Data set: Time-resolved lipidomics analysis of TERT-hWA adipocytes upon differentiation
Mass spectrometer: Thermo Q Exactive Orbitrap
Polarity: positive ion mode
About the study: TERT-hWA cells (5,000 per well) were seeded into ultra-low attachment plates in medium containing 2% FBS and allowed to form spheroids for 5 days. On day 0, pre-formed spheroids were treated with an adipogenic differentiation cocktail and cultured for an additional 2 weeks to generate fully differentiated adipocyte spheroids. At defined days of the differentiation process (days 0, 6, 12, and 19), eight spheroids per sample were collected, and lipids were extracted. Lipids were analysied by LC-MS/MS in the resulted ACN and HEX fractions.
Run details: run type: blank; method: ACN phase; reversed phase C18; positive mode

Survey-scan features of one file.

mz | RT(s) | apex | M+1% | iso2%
606.7879 | 1527 | 5.6e4 | - | -
387.1361 | 1527 | 4.9e4 | - | -
367.2102 | 1527 | 4.7e4 | - | -
429.3195 | 1530 | 5.7e4 | - | -
588.5531 | 1530 | 5.6e4 | - | -
327.3820 | 1530 | 5.5e4 | - | -
300.2538 | 1530 | 4.8e4 | - | -
462.1471 | 1532 | 7.4e4 | - | -
886.7686 | 1532 | 4.6e4 | - | -
359.8592 | 1535 | 5.6e4 | - | -
820.7794 | 1535 | 5.2e4 | - | -
274.1714 | 1535 | 5.0e4 | - | -
357.2038 | 1535 | 4.6e4 | - | -
538.8005 | 1538 | 6.8e4 | - | -
555.1769 | 1538 | 5.4e4 | - | -
391.3113 | 1538 | 4.1e4 | - | -
432.2815 | 1538 | 4.1e4 | - | -
310.9134 | 1540 | 4.4e4 | - | -
322.2956 | 1543 | 5.8e4 | - | -
463.1316 | 1543 | 5.5e4 | - | -
688.5215 | 1543 | 5.3e4 | - | -
353.2299 | 1543 | 5.2e4 | - | -
638.6570 | 1546 | 4.9e4 | - | -
329.1951 | 1548 | 4.1e4 | - | -
680.8671 | 1551 | 6.0e4 | - | -
273.1390 | 1551 | 5.4e4 | - | -
336.2385 | 1551 | 4.8e4 | - | -
353.1940 | 1553 | 6.0e4 | - | -
371.8852 | 1553 | 5.8e4 | - | -
381.3414 | 1553 | 5.1e4 | - | -
355.1733 | 1553 | 5.0e4 | - | -
322.2229 | 1553 | 4.4e4 | - | -
306.2640 | 1553 | 4.3e4 | - | -
297.2055 | 1556 | 4.9e4 | - | -
277.1779 | 1561 | 7.5e4 | - | -
601.4721 | 1561 | 5.5e4 | - | -
352.2337 | 1561 | 5.4e4 | - | -
350.2179 | 1561 | 4.2e4 | - | -
560.5216 | 1564 | 6.0e4 | - | -
303.9852 | 1564 | 5.8e4 | - | -
346.0322 | 1564 | 5.7e4 | - | -
286.2743 | 1564 | 4.7e4 | - | -
300.2170 | 1567 | 5.7e4 | - | -
334.8374 | 1567 | 4.8e4 | - | -
291.8718 | 1567 | 4.6e4 | - | -
355.2820 | 1569 | 6.4e4 | - | -
258.2069 | 1575 | 5.0e4 | - | -
316.2122 | 1577 | 5.9e4 | - | -
374.3270 | 1577 | 5.3e4 | - | -
283.9733 | 1577 | 4.2e4 | - | -
441.2108 | 1580 | 5.5e4 | - | -
344.1858 | 1580 | 5.3e4 | - | -
329.2304 | 1580 | 5.3e4 | - | -
328.2485 | 1580 | 5.0e4 | - | -
253.1207 | 1580 | 4.7e4 | - | -
379.2820 | 1580 | 4.5e4 | - | -
631.8099 | 1580 | 4.4e4 | - | -
281.2109 | 1580 | 4.4e4 | - | -
256.1549 | 1580 | 4.2e4 | - | -
307.1520 | 1580 | 4.2e4 | - | -
268.2122 | 1583 | 1.1e5 | - | -
272.2588 | 1583 | 5.7e4 | - | -
334.2953 | 1583 | 4.6e4 | - | -
279.1944 | 1585 | 5.3e4 | - | -
571.4365 | 1585 | 5.1e4 | - | -
283.1755 | 1588 | 6.4e4 | - | -
307.3041 | 1588 | 4.8e4 | - | -
478.9275 | 1588 | 4.8e4 | - | -
362.2278 | 1588 | 4.6e4 | - | -
326.2544 | 1591 | 5.1e4 | - | -
283.2260 | 1593 | 8.9e4 | - | -
601.4720 | 1593 | 5.9e4 | - | -
439.8724 | 1593 | 4.9e4 | - | -
628.1941 | 1596 | 6.2e4 | - | -
384.3475 | 1596 | 5.0e4 | - | -
257.2114 | 1596 | 4.4e4 | - | -
306.2427 | 1598 | 7.6e4 | - | -
359.2057 | 1598 | 5.1e4 | - | -
310.2005 | 1601 | 6.5e4 | - | -
319.2845 | 1601 | 5.8e4 | - | -
410.9402 | 1601 | 4.3e4 | - | -
448.3509 | 1604 | 8.7e4 | - | -
391.2638 | 1604 | 4.9e4 | - | -
646.4607 | 1606 | 6.3e4 | - | -
688.2015 | 1606 | 5.1e4 | - | -
425.9071 | 1609 | 5.4e4 | - | -
302.1590 | 1609 | 4.9e4 | - | -
301.9884 | 1609 | 4.9e4 | - | -
468.8156 | 1612 | 7.1e4 | - | -
362.2274 | 1612 | 6.6e4 | - | -
659.5139 | 1612 | 5.7e4 | - | -
604.7909 | 1612 | 4.8e4 | - | -
761.2214 | 1614 | 7.5e4 | - | -
586.4533 | 1614 | 5.2e4 | - | -
349.2373 | 1617 | 6.2e4 | - | -
334.2953 | 1617 | 5.9e4 | - | -
670.8380 | 1617 | 5.6e4 | - | -
278.1602 | 1617 | 5.4e4 | - | -
325.2925 | 1617 | 4.3e4 | - | -
425.3658 | 1620 | 1.2e5 | - | -
531.4781 | 1620 | 8.3e4 | - | -
298.2459 | 1620 | 7.7e4 | - | -
348.2022 | 1620 | 6.7e4 | - | -
355.2819 | 1620 | 6.6e4 | - | -
288.2172 | 1620 | 6.1e4 | - | -
688.5217 | 1620 | 5.6e4 | - | -
253.1206 | 1620 | 5.2e4 | - | -
305.1721 | 1620 | 5.1e4 | - | -
498.4006 | 1620 | 4.7e4 | - | -
395.3566 | 1622 | 1.3e5 | - | -
278.1318 | 1622 | 8.6e4 | - | -
402.8248 | 1622 | 8.1e4 | - | -
464.2935 | 1622 | 7.4e4 | - | -
418.2441 | 1622 | 6.2e4 | - | -
536.8035 | 1622 | 6.0e4 | - | -
470.2464 | 1625 | 9.9e4 | - | -
391.3113 | 1625 | 6.1e4 | - | -
383.1688 | 1628 | 8.8e4 | - | -
493.4451 | 1628 | 6.6e4 | - | -
405.2642 | 1628 | 5.3e4 | - | -
524.3958 | 1628 | 5.1e4 | - | -
307.1894 | 1628 | 4.5e4 | - | -
295.2270 | 1630 | 9.9e4 | - | -
615.4881 | 1630 | 8.9e4 | - | -
563.3708 | 1630 | 6.8e4 | - | -
476.4192 | 1630 | 6.5e4 | - | -
638.6569 | 1630 | 6.4e4 | - | -
628.1944 | 1630 | 5.9e4 | - | -
292.1758 | 1630 | 5.6e4 | - | -
688.2014 | 1630 | 5.1e4 | - | -
286.2381 | 1633 | 6.8e4 | - | -
341.0939 | 1633 | 6.7e4 | - | -
420.2602 | 1633 | 6.6e4 | - | -
334.8374 | 1633 | 6.1e4 | - | -
369.2978 | 1633 | 5.6e4 | - | -
338.3420 | 1633 | 5.4e4 | - | -
313.2739 | 1636 | 1.1e5 | - | -
278.2694 | 1636 | 7.7e4 | - | -
456.2303 | 1636 | 6.2e4 | - | -
389.2689 | 1636 | 6.1e4 | - | -
322.2956 | 1636 | 5.8e4 | - | -
666.6880 | 1636 | 5.7e4 | - | -
286.1653 | 1636 | 5.6e4 | - | -
341.2675 | 1636 | 5.1e4 | - | -
497.4251 | 1638 | 9.1e4 | - | -
315.1500 | 1638 | 7.8e4 | - | -
321.2406 | 1638 | 7.7e4 | - | -
377.2690 | 1638 | 7.2e4 | - | -
665.4614 | 1638 | 7.2e4 | - | -
391.2583 | 1638 | 6.7e4 | - | -
256.1625 | 1638 | 6.1e4 | - | -
658.5110 | 1641 | 1.3e5 | - | -
283.1755 | 1641 | 7.3e4 | - | -
276.2619 | 1641 | 5.3e4 | - | -
267.2687 | 1641 | 4.8e4 | - | -
262.1653 | 1644 | 1.2e5 | - | -
320.8717 | 1644 | 9.8e4 | - | -
538.1642 | 1644 | 7.9e4 | - | -
562.5208 | 1644 | 7.8e4 | - | -
585.4771 | 1644 | 5.9e4 | - | -
261.1313 | 1644 | 5.3e4 | - | -
538.8007 | 1644 | 4.9e4 | - | -
380.2800 | 1646 | 1.3e5 | - | -
411.1728 | 1646 | 1.3e5 | - | -
336.2021 | 1646 | 1.2e5 | - | -
285.9649 | 1646 | 1.1e5 | - | -
270.2795 | 1646 | 1.1e5 | - | -
253.2164 | 1646 | 8.7e4 | - | -
341.1946 | 1646 | 7.8e4 | - | -
456.8475 | 1646 | 7.5e4 | - | -
429.8440 | 1646 | 5.7e4 | - | -
384.3475 | 1646 | 5.7e4 | - | -
257.2114 | 1646 | 5.4e4 | - | -
357.2038 | 1646 | 4.8e4 | - | -
290.1602 | 1649 | 1.1e5 | - | -
256.1758 | 1649 | 9.7e4 | - | -
646.4601 | 1649 | 6.3e4 | - | -
538.1462 | 1649 | 6.1e4 | - | -
291.8717 | 1649 | 5.9e4 | - | -
429.3196 | 1649 | 5.6e4 | - | -
332.2067 | 1652 | 1.2e5 | - | -
300.1810 | 1652 | 6.8e4 | - | -
332.8402 | 1652 | 6.5e4 | - | -
280.1757 | 1652 | 5.2e4 | - | -
289.9319 | 1654 | 1.3e5 | - | -
299.2584 | 1654 | 8.4e4 | - | -
332.8972 | 1654 | 7.6e4 | - | -
364.2570 | 1654 | 6.4e4 | - | -
285.2061 | 1654 | 5.0e4 | - | -
284.2668 | 1657 | 1.1e5 | - | -
265.1421 | 1657 | 9.7e4 | - | -
273.1391 | 1657 | 6.0e4 | - | -
765.5786 | 1660 | 1.1e5 | - | -
465.3777 | 1660 | 8.6e4 | - | -
379.2531 | 1660 | 8.3e4 | - | -
293.2100 | 1660 | 8.0e4 | - | -
388.8595 | 1660 | 7.5e4 | - | -
750.5594 | 1660 | 7.3e4 | - | -
323.1820 | 1660 | 5.9e4 | - | -
291.1946 | 1660 | 5.2e4 | - | -
